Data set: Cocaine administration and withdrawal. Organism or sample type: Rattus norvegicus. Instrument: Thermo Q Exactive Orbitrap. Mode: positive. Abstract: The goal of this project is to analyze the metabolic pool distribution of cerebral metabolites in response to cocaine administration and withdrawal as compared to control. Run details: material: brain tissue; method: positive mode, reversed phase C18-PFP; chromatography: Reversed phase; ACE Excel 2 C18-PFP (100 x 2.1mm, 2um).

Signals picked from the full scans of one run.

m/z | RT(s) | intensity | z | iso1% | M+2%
233.2 | 61 | 4.7e4 | - | - | -
91.2 | 61 | 6.8e4 | - | - | -
219.1 | 62 | 1.1e5 | 1 | 22 | -
946.0 | 62 | 5.1e4 | 1 | 35 | 21
926.8 | 62 | 4.4e4 | 1 | 43 | -
837.4 | 62 | 2.9e4 | 1 | 77 | -
164.1 | 63 | 9.0e4 | - | - | -
182.0 | 63 | 7.9e4 | - | - | -
148.1 | 63 | 7.7e4 | - | - | -
274.0 | 63 | 4.0e4 | - | - | -
104.2 | 63 | 8.3e4 | - | - | -
275.5 | 63 | 5.6e4 | - | - | -
225.1 | 63 | 2.5e4 | - | - | -
245.1 | 63 | 1.0e5 | - | - | -
856.0 | 63 | 3.0e4 | 1 | 67 | -
160.2 | 63 | 2.9e4 | - | - | -
227.4 | 64 | 5.5e4 | - | - | -
162.1 | 64 | 4.0e4 | - | - | -
641.8 | 64 | 9.3e4 | 1 | 14 | -
454.2 | 64 | 5.7e4 | 1 | 30 | -
882.0 | 64 | 4.6e4 | - | - | -
300.3 | 64 | 2.8e4 | - | - | -
434.3 | 64 | 2.6e4 | - | - | -
542.1 | 65 | 4.4e4 | 1 | 26 | 9
149.1 | 65 | 2.9e4 | - | - | -
168.2 | 65 | 9.2e4 | - | - | -
324.2 | 65 | 5.7e4 | 1 | 28 | -
230.0 | 65 | 4.3e4 | - | - | -
252.2 | 65 | 4.1e4 | - | - | -
167.1 | 66 | 1.1e5 | - | - | -
203.2 | 66 | 9.1e4 | - | - | -
204.2 | 66 | 7.5e4 | - | - | -
332.2 | 66 | 5.7e4 | - | - | -
313.9 | 66 | 5.1e4 | - | - | -
313.2 | 66 | 3.4e4 | - | - | -
921.6 | 66 | 2.7e4 | - | - | -
246.2 | 66 | 6.5e4 | - | - | -
930.2 | 66 | 3.1e4 | - | - | -
922.4 | 66 | 2.9e4 | 1 | 33 | -
192.2 | 66 | 2.8e4 | - | - | -
